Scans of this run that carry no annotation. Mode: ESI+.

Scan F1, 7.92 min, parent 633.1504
  "633.1487","1000"
  "225.0476","41"
  "373.0929","37"
  "223.0675","33"
  "286.0152","32"
  "293.1369","32"
  "226.0552","31"
  "301.0674","30"
  "371.1031","30"
  "175.0949","28"
  "91.0570","27"
  "341.1610","27"
  "418.9858","27"
  "97.0168","24"
  "179.0405","24"
  "359.0666","24"
  "134.0962","23"
  "161.9754","23"

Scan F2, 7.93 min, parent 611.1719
  "355.0733","1000"
  "223.0632","654"
  "609.3646","636"
  "371.0982","581"
  "225.0387","491"
  "207.0308","340"
  "429.0924","306"
  "209.0110","267"
  "267.0084","253"
  "286.0150","253"
  "357.0692","248"
  "199.0416","240"
  "372.1079","229"
  "285.0114","222"
  "356.0771","219"
  "359.0258","208"
  "149.0438","182"
  "268.0028","174"

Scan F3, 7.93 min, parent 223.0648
  "191.0032","1000"
  "130.9494","620"
  "209.0235","557"
  "139.0217","506"
  "180.1077","494"
  "180.9680","494"
  "114.9598","481"
  "116.9730","468"
  "166.0932","456"
  "133.0137","430"
  "200.9738","430"
  "123.0772","405"
  "158.0387","405"
  "167.1114","405"
  "177.9488","405"
  "143.9599","392"
  "207.0352","380"
  "200.9340","367"

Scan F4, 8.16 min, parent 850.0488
  "807.9998","1000"
  "809.0005","194"
  "245.9399","168"
  "227.9274","144"
  "675.9919","130"
  "229.9245","111"
  "621.4137","91"
  "405.3009","83"
  "523.9617","74"
  "488.0732","68"
  "153.0695","66"
  "125.9910","65"
  "402.7550","62"
  "774.4665","62"
  "111.9785","60"
  "117.9563","60"
  "166.0949","59"
  "208.8354","59"

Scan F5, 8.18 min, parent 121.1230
  "98.0096","1000"
  "89.0011","938"
  "91.0024","708"
  "97.0109","646"
  "108.0166","584"
  "80.9406","523"
  "117.9541","446"
  "93.0767","385"
  "116.9685","354"
  "96.9348","261"

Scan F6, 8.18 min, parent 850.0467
  "807.9992","1000"
  "227.9280","162"
  "809.0150","162"
  "850.0407","152"
  "247.9334","148"
  "337.1009","148"
  "675.9824","148"
  "248.9209","114"
  "666.6185","108"
  "271.0874","96"
  "675.5423","90"
  "471.9592","85"
  "665.6359","83"
  "179.0693","81"
  "265.1789","81"
  "488.6867","81"
  "228.9116","79"
  "242.0677","79"

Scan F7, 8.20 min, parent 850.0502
  "808.0047","1000"
  "809.0073","216"
  "161.1454","132"
  "773.4971","130"
  "208.9574","127"
  "411.9418","123"
  "675.9807","106"
  "91.0533","101"
  "299.9149","101"
  "309.2082","99"
  "810.0305","99"
  "205.1076","96"
  "683.6553","96"
  "226.9222","91"
  "234.9561","91"
  "563.9583","91"
  "123.0389","89"
  "180.0780","89"

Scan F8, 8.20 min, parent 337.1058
  "337.1070","1000"
  "83.0887","43"
  "321.3102","35"
  "97.0640","33"
  "121.1016","30"
  "139.1121","29"
  "335.1860","28"
  "114.0951","26"
  "320.3330","24"
  "97.0833","22"
  "97.1072","21"
  "135.1204","20"
  "151.1469","20"
  "86.0976","19"
  "95.0847","19"
  "83.0647","18"
  "170.1582","17"
  "91.0535","16"

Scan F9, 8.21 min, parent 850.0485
  "807.9998","1000"
  "675.9835","229"
  "809.0099","215"
  "297.9360","156"
  "684.6371","149"
  "255.0723","144"
  "850.0427","128"
  "181.9582","114"
  "337.1209","114"
  "166.1305","110"
  "271.9244","108"
  "144.0690","105"
  "245.9309","103"
  "678.9911","101"
  "165.0233","96"
  "80.9459","92"
  "117.0893","92"
  "292.2232","92"

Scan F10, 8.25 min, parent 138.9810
  "116.9747","1000"
  "118.9692","444"
  "138.9822","278"
  "117.9604","269"
  "126.9695","194"
  "117.9846","157"

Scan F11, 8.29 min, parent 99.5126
  "97.0090","1000"
  "88.0042","552"
  "78.9996","229"
  "89.0044","161"
  "98.0100","140"
  "93.0031","100"
  "90.0094","49"
  "97.9763","47"
  "94.0028","35"

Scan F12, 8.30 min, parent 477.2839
  "477.2873","1000"
  "123.0437","265"
  "143.9839","245"
  "337.1073","230"
  "251.1321","220"
  "257.2312","220"
  "80.9451","205"
  "475.3405","190"
  "111.1184","180"
  "217.1898","180"
  "371.7870","180"
  "175.1548","170"
  "133.9744","165"
  "160.0083","160"
  "350.8586","150"
  "197.0773","145"
  "187.0273","140"
  "233.0759","140"

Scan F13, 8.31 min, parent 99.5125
  "97.0097","1000"
  "88.0047","771"
  "98.0073","269"
  "89.0016","156"
  "78.9968","105"
  "95.0940","47"
  "96.9338","41"
  "97.9527","33"

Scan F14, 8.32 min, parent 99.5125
  "97.0091","1000"
  "88.0052","606"
  "98.0077","245"
  "78.9997","109"
  "92.9494","39"

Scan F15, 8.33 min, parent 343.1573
  "163.0770","1000"
  "105.0317","368"
  "326.8423","126"
  "304.8949","111"
  "149.0821","95"
  "193.0794","95"
  "133.9255","93"
  "324.0289","88"
  "118.9662","77"
  "341.2750","77"
  "183.0688","74"
  "162.9082","70"
  "119.9502","68"
  "251.9086","63"
  "269.0395","63"
  "341.1825","63"
  "201.8822","61"
  "164.0797","59"

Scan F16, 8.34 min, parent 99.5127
  "97.0098","1000"
  "88.0051","591"
  "98.0004","88"
  "79.0009","77"
  "89.0000","64"
  "84.0004","56"

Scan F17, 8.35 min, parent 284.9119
  "261.8947","1000"
  "279.9041","748"
  "263.8878","498"
  "233.8978","466"
  "262.8962","459"
  "243.8869","436"
  "281.9028","423"
  "240.8735","417"
  "212.8803","374"
  "115.9650","344"
  "210.8838","318"
  "251.9065","282"
  "282.9171","282"
  "222.8640","266"
  "234.9001","256"
  "126.9681","243"
  "238.8798","239"
  "228.9024","161"

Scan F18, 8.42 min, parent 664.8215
  "117.0907","1000"
  "108.0868","624"
  "175.1342","476"
  "99.0792","419"
  "87.0422","305"
  "157.1206","269"
  "176.1378","264"
  "91.0572","255"
  "166.1268","214"
  "115.0749","182"
  "355.0688","178"
  "309.2234","153"
  "367.2706","125"
  "167.0548","121"
  "429.0934","116"
  "359.0332","114"
  "158.1224","112"
  "207.0296","109"

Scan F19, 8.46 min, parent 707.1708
  "707.1710","1000"
  "184.0722","299"
  "225.0467","179"
  "357.0701","162"
  "365.1369","143"
  "149.0464","132"
  "371.1006","119"
  "300.0669","104"
  "430.0864","87"
  "429.0888","83"
  "223.0651","82"
  "299.0641","79"
  "328.8091","78"
  "285.0095","77"
  "445.1198","69"
  "251.9706","65"
  "358.0663","65"
  "705.4717","63"

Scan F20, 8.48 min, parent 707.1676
  "707.1698","1000"
  "365.1372","319"
  "184.0768","217"
  "705.5686","207"
  "355.0686","99"
  "91.0560","78"
  "432.0878","71"
  "124.9993","69"
  "223.0663","66"
  "297.0901","65"
  "207.0336","62"
  "366.1488","62"
  "190.8935","61"
  "373.0789","58"
  "117.0921","57"
  "374.9214","55"
  "373.1005","53"
  "126.0537","52"

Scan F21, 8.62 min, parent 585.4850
  "585.4910","1000"
  "240.8794","75"
  "175.1279","69"
  "267.1657","65"
  "215.1531","62"
  "203.0749","60"
  "327.3129","54"
  "484.8152","52"
  "155.0774","47"
  "99.0791","46"
  "225.0764","46"
  "235.1443","44"
  "288.1268","44"
  "165.1297","43"
  "299.1419","43"
  "481.0828","43"
  "166.1434","41"
  "204.0430","41"

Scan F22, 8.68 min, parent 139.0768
  "139.0755","1000"
  "116.9726","363"
  "98.0712","101"
  "125.9606","98"
  "93.0674","93"
  "114.9106","91"
  "126.9688","88"
  "115.9684","83"
  "99.0808","65"
  "135.9570","47"

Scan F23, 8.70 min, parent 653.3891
  "653.3866","1000"
  "337.1049","471"
  "338.1127","230"
  "282.2859","135"
  "214.1215","103"
  "607.3872","69"
  "651.5685","69"
  "561.5215","62"
  "156.9843","61"
  "163.0741","59"
  "267.1199","55"
  "223.0573","51"
  "609.3751","51"
  "191.1365","50"
  "196.1435","49"
  "271.1157","49"
  "80.0447","46"
  "203.1048","46"

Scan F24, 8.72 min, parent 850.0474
  "808.0016","1000"
  "684.6470","311"
  "117.0933","285"
  "683.6467","265"
  "666.6390","139"
  "682.6304","133"
  "283.2708","90"
  "121.1003","85"
  "280.2621","80"
  "173.0087","79"
  "245.9409","79"
  "262.2632","78"
  "317.9430","78"
  "675.9891","77"
  "807.8897","75"
  "685.6556","74"
  "545.3674","67"
  "273.1878","65"

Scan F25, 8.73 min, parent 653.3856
  "653.3882","1000"
  "337.1066","696"
  "338.1086","309"
  "651.5609","48"
  "650.4218","45"
  "137.1142","43"
  "347.1385","42"
  "583.4113","42"
  "199.9749","39"
  "280.0889","39"
  "293.1385","38"
  "429.7861","38"
  "243.0940","37"
  "262.0179","35"
  "243.1572","35"
  "359.1607","35"
  "636.5794","35"
  "339.1197","34"

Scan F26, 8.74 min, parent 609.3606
  "609.3654","1000"
  "125.0591","84"
  "122.0947","55"
  "237.0237","54"
  "293.2658","52"
  "455.1566","51"
  "270.1382","49"
  "285.0198","49"
  "178.1677","47"
  "139.0414","46"
  "606.4070","45"
  "264.2592","41"
  "159.0293","40"
  "183.0685","40"
  "184.1126","40"
  "137.1365","39"
  "288.1147","39"
  "419.9579","39"

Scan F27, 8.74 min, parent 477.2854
  "477.2829","1000"
  "253.0414","612"
  "225.1688","233"
  "365.1682","213"
  "101.0652","208"
  "266.2548","208"
  "421.2423","208"
  "173.0231","204"
  "136.0005","192"
  "110.1065","183"
  "219.1371","171"
  "363.1817","171"
  "383.1739","171"
  "127.0355","158"
  "203.0216","158"
  "234.9268","158"
  "249.9235","158"
  "180.9631","154"

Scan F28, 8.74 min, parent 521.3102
  "521.3140","1000"
  "121.0156","90"
  "519.2867","86"
  "143.0950","68"
  "247.1227","62"
  "172.0147","58"
  "133.0901","56"
  "122.0674","52"
  "160.9718","52"
  "103.0473","51"
  "421.2424","51"
  "267.1257","49"
  "135.0800","48"
  "325.1297","48"
  "139.0331","47"
  "388.9941","47"
  "170.0612","45"
  "264.2800","45"

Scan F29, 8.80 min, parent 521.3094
  "521.3098","1000"
  "183.0604","111"
  "189.0718","85"
  "492.8047","83"
  "355.1912","75"
  "181.0834","72"
  "118.9977","70"
  "435.4167","70"
  "518.2775","70"
  "198.9988","67"
  "150.0462","66"
  "97.0993","64"
  "333.6801","64"
  "160.9804","62"
  "168.0659","62"
  "439.1992","62"
  "137.1219","61"
  "226.0513","61"

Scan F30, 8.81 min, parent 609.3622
  "609.3604","1000"
  "115.9663","61"
  "108.0865","56"
  "123.0440","51"
  "572.5340","49"
  "286.0059","45"
  "497.2372","45"
  "163.9055","41"
  "247.1377","39"
  "334.9073","39"
  "236.0660","37"
  "195.1060","36"
  "306.9873","36"
  "199.0608","35"
  "255.1193","34"
  "361.0319","34"
  "223.0880","33"
  "297.1384","33"

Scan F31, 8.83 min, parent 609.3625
  "609.3649","1000"
  "262.2541","79"
  "99.0376","66"
  "285.1365","63"
  "121.0967","61"
  "293.1739","57"
  "184.0757","56"
  "184.1083","56"
  "209.9204","56"
  "225.0802","56"
  "319.1639","56"
  "199.0974","54"
  "339.3178","54"
  "606.3672","53"
  "163.1108","52"
  "193.1819","50"
  "217.9967","48"
  "223.0975","48"

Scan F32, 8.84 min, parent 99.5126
  "97.0092","1000"
  "88.0045","300"
  "98.0093","162"
  "89.0028","119"
  "78.9986","116"
  "83.9964","46"
  "89.0697","36"
  "97.0559","11"

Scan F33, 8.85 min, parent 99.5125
  "97.0097","1000"
  "88.0045","663"
  "78.9984","218"
  "89.0026","187"
  "98.0079","64"
  "89.0490","30"

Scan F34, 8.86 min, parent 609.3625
  "609.3636","1000"
  "155.0312","96"
  "253.0987","73"
  "205.1052","70"
  "403.1963","67"
  "607.5731","64"
  "271.2520","62"
  "208.9130","57"
  "365.1427","55"
  "222.8687","53"
  "99.0809","49"
  "419.3741","46"
  "79.0521","45"
  "262.2549","45"
  "408.0063","44"
  "607.2568","44"
  "321.1345","42"
  "359.9798","42"

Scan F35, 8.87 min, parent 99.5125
  "88.0035","1000"
  "97.0090","849"
  "98.0067","294"
  "89.0034","259"
  "93.9996","134"
  "83.9971","105"
  "97.0313","96"
  "78.9977","86"
  "92.9477","59"

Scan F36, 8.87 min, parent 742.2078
  "117.0924","1000"
  "175.1368","613"
  "87.0460","465"
  "299.0635","360"
  "233.1749","263"
  "99.0776","243"
  "166.1306","237"
  "149.0470","223"
  "687.1447","215"
  "108.0858","213"
  "137.1101","172"
  "686.8060","170"
  "115.0767","158"
  "204.1551","136"
  "100.0843","123"
  "97.1025","117"
  "300.0656","111"
  "303.0563","111"

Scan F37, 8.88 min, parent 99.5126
  "97.0099","1000"
  "98.0065","240"
  "88.0059","205"
  "89.0032","74"
  "83.9962","45"
  "93.0547","15"

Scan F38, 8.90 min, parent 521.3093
  "521.3117","1000"
  "299.0602","223"
  "223.0634","194"
  "337.0954","156"
  "190.9018","139"
  "91.0416","130"
  "327.1437","127"
  "105.0303","124"
  "145.1222","121"
  "193.0789","118"
  "113.1268","116"
  "325.2277","116"
  "79.0527","113"
  "220.9898","104"
  "475.3073","104"
  "111.0294","101"
  "135.1194","98"
  "519.2176","98"

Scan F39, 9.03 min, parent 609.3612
  "609.3645","1000"
  "550.6948","56"
  "425.1749","48"
  "571.5329","41"
  "79.0512","40"
  "246.0707","40"
  "189.1623","37"
  "279.1309","36"
  "211.0395","35"
  "248.0551","35"
  "385.1537","35"
  "524.3124","34"
  "111.0413","32"
  "117.0914","32"
  "135.1207","32"
  "207.0988","32"
  "375.1543","32"
  "202.9893","31"

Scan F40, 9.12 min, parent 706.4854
  "706.4848","1000"
  "365.1517","121"
  "664.4576","119"
  "209.0320","109"
  "87.0429","102"
  "186.1261","91"
  "663.4795","89"
  "184.0805","82"
  "439.2023","82"
  "331.2162","80"
  "663.4326","73"
  "535.3069","72"
  "621.4244","72"
  "261.1372","71"
  "125.0032","66"
  "699.4648","66"
  "117.0956","65"
  "438.2837","65"

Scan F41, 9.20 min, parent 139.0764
  "139.0777","1000"
  "116.9727","179"
  "85.0272","160"
  "119.9585","102"
  "98.8968","85"
  "115.9631","77"
  "123.0836","48"

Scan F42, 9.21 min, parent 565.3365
  "565.3372","1000"
  "282.2840","175"
  "310.3122","153"
  "264.2703","111"
  "299.3112","95"
  "283.2868","59"
  "327.3409","58"
  "309.3295","55"
  "563.4714","50"
  "109.1024","49"
  "337.1085","47"
  "145.1054","41"
  "236.2354","40"
  "548.5427","40"
  "156.9939","38"
  "149.0663","35"
  "311.3142","33"
  "211.0972","33"

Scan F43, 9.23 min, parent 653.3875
  "653.3850","1000"
  "337.1053","891"
  "636.5920","230"
  "338.1097","110"
  "637.5999","74"
  "117.0923","73"
  "298.2822","70"
  "123.0846","61"
  "280.2678","56"
  "157.0859","55"
  "650.5314","54"
  "97.1012","47"
  "634.6580","47"
  "233.1736","42"
  "639.6025","40"
  "581.2868","40"
  "650.4360","38"
  "252.0504","35"

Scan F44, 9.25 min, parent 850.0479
  "807.9969","1000"
  "809.0001","177"
  "675.9858","153"
  "245.9383","88"
  "563.9666","71"
  "228.9080","70"
  "117.0904","67"
  "246.9214","60"
  "850.0385","58"
  "317.9378","47"
  "288.0015","45"
  "543.9545","40"
  "451.9463","40"
  "107.0840","39"
  "555.3739","37"
  "693.9882","37"
  "320.9229","37"
  "281.1508","35"

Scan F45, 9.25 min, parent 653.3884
  "653.3896","1000"
  "337.1071","677"
  "636.5872","157"
  "338.1193","137"
  "637.5969","119"
  "262.2541","104"
  "81.0313","103"
  "176.7927","55"
  "280.2621","52"
  "81.0690","47"
  "637.6384","47"
  "113.1389","44"
  "205.1100","44"
  "336.9998","44"
  "651.3796","43"
  "342.1582","42"
  "607.3859","41"
  "281.9037","40"

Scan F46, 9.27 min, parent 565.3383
  "565.3339","1000"
  "310.3129","281"
  "282.2803","187"
  "327.3354","88"
  "166.1297","58"
  "311.3079","57"
  "299.3037","54"
  "183.0083","37"
  "139.0401","35"
  "492.3018","35"
  "153.1400","32"
  "209.1279","31"
  "221.0832","31"
  "249.2532","31"
  "283.2814","31"
  "118.0952","29"
  "168.1133","29"
  "286.1839","29"

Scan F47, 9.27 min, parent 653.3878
  "653.3896","1000"
  "337.1069","650"
  "636.6005","221"
  "123.0463","73"
  "262.2536","72"
  "338.1029","59"
  "637.5984","54"
  "117.0896","42"
  "97.1048","36"
  "188.0121","35"
  "279.9030","33"
  "337.1606","32"
  "170.0573","31"
  "263.2404","30"
  "650.5411","29"
  "184.0718","27"
  "227.1037","27"
  "88.0492","27"

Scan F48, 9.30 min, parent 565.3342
  "565.3361","1000"
  "310.3121","309"
  "311.3160","175"
  "282.2836","174"
  "281.2961","90"
  "299.3251","63"
  "327.3405","57"
  "309.3255","50"
  "300.3094","45"
  "137.0999","41"
  "337.1202","41"
  "339.2860","41"
  "227.1305","39"
  "299.3014","39"
  "155.0874","39"
  "228.8667","38"
  "223.0923","35"
  "312.3161","35"

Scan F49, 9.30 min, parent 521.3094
  "521.3103","1000"
  "225.0380","141"
  "299.0642","121"
  "199.0607","114"
  "211.0600","89"
  "248.9941","84"
  "179.0043","81"
  "223.0615","72"
  "131.0822","70"
  "207.0311","70"
  "149.0453","69"
  "252.7974","65"
  "165.0501","64"
  "171.0196","64"
  "147.0665","60"
  "163.0733","60"
  "337.1039","60"
  "519.5153","60"

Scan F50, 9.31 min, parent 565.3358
  "565.3391","1000"
  "310.3109","174"
  "282.2784","149"
  "299.3056","138"
  "327.3394","85"
  "311.3212","61"
  "337.1049","58"
  "233.0719","53"
  "272.7940","44"
  "309.3295","41"
  "111.0798","39"
  "300.3109","39"
  "170.0524","37"
  "295.1398","36"
  "137.1064","35"
  "143.0716","34"
  "304.8380","34"
  "450.9659","34"

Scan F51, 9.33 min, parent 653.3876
  "653.3860","1000"
  "337.1059","586"
  "262.2535","102"
  "338.1115","97"
  "95.0866","73"
  "637.6039","73"
  "650.5516","67"
  "636.5945","62"
  "319.2421","60"
  "81.0616","56"
  "315.1829","54"
  "155.0692","51"
  "257.2614","51"
  "343.2297","49"
  "175.1338","46"
  "521.4105","46"
  "195.1717","44"
  "376.9424","44"

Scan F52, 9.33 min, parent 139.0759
  "139.0758","1000"
  "116.9712","134"
  "126.9720","61"
  "123.0783","51"
  "121.0441","47"
  "81.0715","44"
  "97.0112","43"
  "119.9595","40"
  "98.9602","37"
  "84.0798","35"
  "93.0732","28"

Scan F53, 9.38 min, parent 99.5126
  "97.0109","1000"
  "88.0043","486"
  "89.0026","158"
  "98.0028","134"
  "93.0007","86"
  "78.9970","77"
  "97.0550","75"
  "83.9961","73"
  "88.1057","73"
  "82.0653","59"

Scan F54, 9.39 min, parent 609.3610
  "609.3650","1000"
  "175.0774","106"
  "283.2681","71"
  "607.4564","71"
  "153.1239","62"
  "165.1606","60"
  "83.0861","51"
  "115.0763","51"
  "221.0787","49"
  "183.0677","47"
  "179.0638","46"
  "193.1191","46"
  "213.1116","45"
  "123.0864","44"
  "311.3022","44"
  "163.1454","42"
  "300.8836","42"
  "125.1331","38"

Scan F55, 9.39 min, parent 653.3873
  "653.3890","1000"
  "337.1093","266"
  "636.5945","71"
  "117.0929","59"
  "229.1674","44"
  "338.1170","42"
  "155.0396","35"
  "184.0735","33"
  "83.0222","30"
  "149.1344","30"
  "224.9932","30"
  "366.1944","30"
  "575.1251","29"
  "253.7878","28"
  "272.0859","28"
  "171.1116","28"
  "206.1417","26"
  "513.6747","26"

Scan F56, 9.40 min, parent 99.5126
  "97.0091","1000"
  "88.0045","716"
  "98.0060","533"
  "89.0019","293"
  "97.0974","125"

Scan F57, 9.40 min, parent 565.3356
  "565.3369","1000"
  "282.2820","137"
  "310.3170","119"
  "299.3055","83"
  "327.3350","64"
  "283.2859","53"
  "309.3327","48"
  "281.2877","46"
  "123.0453","41"
  "506.2866","34"
  "227.7835","29"
  "525.9075","27"
  "326.1972","26"
  "155.0693","25"
  "217.1210","25"
  "435.1835","24"
  "559.4804","24"
  "121.0617","23"

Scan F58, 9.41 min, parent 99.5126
  "97.0098","1000"
  "88.0032","155"
  "89.0017","134"
  "98.0079","77"
  "75.9448","55"
  "92.9467","28"

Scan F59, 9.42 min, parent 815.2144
  "299.0645","1000"
  "355.0713","820"
  "813.6414","489"
  "239.0961","420"
  "285.0104","348"
  "281.0508","307"
  "266.9989","250"
  "283.0347","245"
  "300.0643","231"
  "91.0567","230"
  "344.9797","230"
  "225.0457","220"
  "264.2652","219"
  "357.0674","211"
  "356.0706","209"
  "360.0311","195"
  "149.0454","188"
  "167.0546","188"

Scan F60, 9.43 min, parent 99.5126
  "97.0104","1000"
  "88.0042","269"
  "98.0060","251"
  "89.0050","97"

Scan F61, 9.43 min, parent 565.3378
  "565.3369","1000"
  "310.3158","232"
  "282.2794","183"
  "299.3096","182"
  "327.3362","87"
  "309.3279","81"
  "308.2927","74"
  "281.2944","72"
  "179.1418","70"
  "193.0002","68"
  "170.0592","61"
  "325.3342","56"
  "283.2804","50"
  "328.3416","49"
  "315.2055","39"
  "266.2858","37"
  "335.1968","36"
  "284.2976","35"

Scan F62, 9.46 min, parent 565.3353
  "565.3401","1000"
  "282.2818","335"
  "310.3145","163"
  "299.3082","144"
  "308.3100","86"
  "309.3350","73"
  "327.3382","63"
  "227.0946","61"
  "519.3312","56"
  "197.0838","54"
  "407.2025","52"
  "151.0733","49"
  "281.2730","49"
  "151.0406","48"
  "313.1655","48"
  "281.3049","47"
  "178.1436","45"
  "193.0016","44"

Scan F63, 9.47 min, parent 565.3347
  "565.3378","1000"
  "310.3133","167"
  "281.3053","118"
  "327.3361","100"
  "282.2787","86"
  "309.3233","63"
  "299.3100","62"
  "550.5721","58"
  "308.2948","37"
  "563.3226","36"
  "547.5471","35"
  "280.2580","32"
  "279.3107","31"
  "562.3663","30"
  "227.0303","29"
  "308.2668","29"
  "311.3102","28"
  "291.0703","27"

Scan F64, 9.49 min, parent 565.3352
  "565.3322","1000"
  "310.3139","126"
  "327.3395","120"
  "550.5551","105"
  "299.3099","75"
  "563.5553","66"
  "282.2825","61"
  "281.2973","56"
  "308.2983","54"
  "284.2907","45"
  "309.3309","44"
  "311.3156","43"
  "280.2622","38"
  "309.3075","36"
  "97.1020","31"
  "229.0204","30"
  "453.2100","30"
  "312.3174","29"

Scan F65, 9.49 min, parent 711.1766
  "117.0907","1000"
  "108.0848","603"
  "99.0807","579"
  "175.1364","396"
  "166.1279","377"
  "81.0308","351"
  "87.0455","344"
  "137.1087","342"
  "389.2525","260"
  "679.4512","256"
  "115.0794","215"
  "195.1503","215"
  "505.3445","200"
  "186.1277","199"
  "233.1799","186"
  "157.1234","180"
  "215.1483","174"
  "101.0951","161"

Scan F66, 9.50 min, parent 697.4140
  "697.4167","1000"
  "447.2195","108"
  "87.0447","105"
  "625.3367","68"
  "351.1768","61"
  "166.0985","57"
  "208.0637","57"
  "115.0757","56"
  "99.0867","55"
  "139.0320","55"
  "228.0915","54"
  "157.1241","52"
  "280.2389","52"
  "340.0079","51"
  "351.2071","51"
  "680.6246","51"
  "338.8379","50"
  "419.2136","50"

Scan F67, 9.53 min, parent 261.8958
  "261.8934","1000"
  "233.9029","914"
  "234.8983","547"
  "243.8868","520"
  "192.8730","453"
  "115.9625","434"
  "116.9725","393"
  "253.9107","313"
  "117.9583","300"
  "244.8869","300"
  "187.1549","280"
  "238.8840","280"
  "76.9321","273"
  "257.8919","273"
  "220.8795","260"
  "221.8750","260"
  "137.0942","253"
  "256.9008","253"

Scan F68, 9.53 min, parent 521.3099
  "521.3071","1000"
  "299.0652","226"
  "223.0633","142"
  "225.0402","100"
  "163.0772","68"
  "266.0389","65"
  "403.2479","65"
  "519.4705","64"
  "101.0608","57"
  "207.0297","57"
  "283.0351","56"
  "82.0671","55"
  "157.0893","55"
  "518.8779","54"
  "415.0383","53"
  "189.1258","48"
  "190.9990","48"
  "228.0205","48"

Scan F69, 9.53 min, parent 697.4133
  "697.4119","1000"
  "151.0714","53"
  "442.3255","45"
  "120.0839","44"
  "117.0887","42"
  "213.1125","41"
  "304.8990","37"
  "680.6122","34"
  "269.7027","32"
  "516.3375","31"
  "438.2947","30"
  "411.2322","29"
  "81.0716","28"
  "386.7375","28"
  "695.3400","28"
  "351.1820","27"
  "83.0632","26"
  "99.0794","26"

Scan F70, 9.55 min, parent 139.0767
  "139.0751","1000"
  "116.9753","75"
  "118.9676","68"
  "126.9740","62"
  "101.9567","55"
  "111.0755","55"
  "121.0668","49"
  "98.9670","46"

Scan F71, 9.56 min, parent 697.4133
  "697.4176","1000"
  "175.1343","72"
  "97.0998","47"
  "117.0922","44"
  "80.9463","42"
  "192.0092","42"
  "190.9111","39"
  "694.4623","37"
  "438.8076","35"
  "180.1001","34"
  "125.0478","34"
  "463.2164","34"
  "138.1038","32"
  "693.4627","32"
  "229.0419","30"
  "95.0870","29"
  "178.0943","29"
  "199.1873","29"

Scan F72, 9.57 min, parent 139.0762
  "139.0769","1000"
  "123.0824","160"
  "126.9649","114"
  "96.8945","98"
  "81.0170","75"
  "132.9078","68"
  "99.0816","67"
  "97.0654","62"
  "120.0814","60"
  "121.0663","60"
  "79.0212","59"
  "116.9520","51"
  "116.9700","51"
  "85.0280","48"
  "127.9735","44"

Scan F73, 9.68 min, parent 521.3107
  "521.3141","1000"
  "299.0629","225"
  "281.0497","119"
  "149.0441","73"
  "226.0389","69"
  "503.4836","65"
  "239.0976","64"
  "125.0986","62"
  "307.2683","60"
  "476.4041","58"
  "211.8740","57"
  "283.0287","55"
  "201.0332","54"
  "97.0634","53"
  "415.0343","53"
  "169.0604","52"
  "224.1269","50"
  "223.0619","49"

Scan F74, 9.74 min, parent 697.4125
  "697.4142","1000"
  "132.1010","143"
  "86.0951","95"
  "695.5600","57"
  "693.6102","55"
  "89.0575","53"
  "243.0879","49"
  "117.0931","48"
  "359.1703","43"
  "179.0320","37"
  "283.2658","37"
  "108.0879","35"
  "207.0323","33"
  "111.0788","33"
  "227.0250","33"
  "79.0659","32"
  "278.1750","31"
  "140.0841","30"

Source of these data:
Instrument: maXis
Run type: blank
Data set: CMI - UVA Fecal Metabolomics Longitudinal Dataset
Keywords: CMI, GNPS, Fecal, Metabolomics
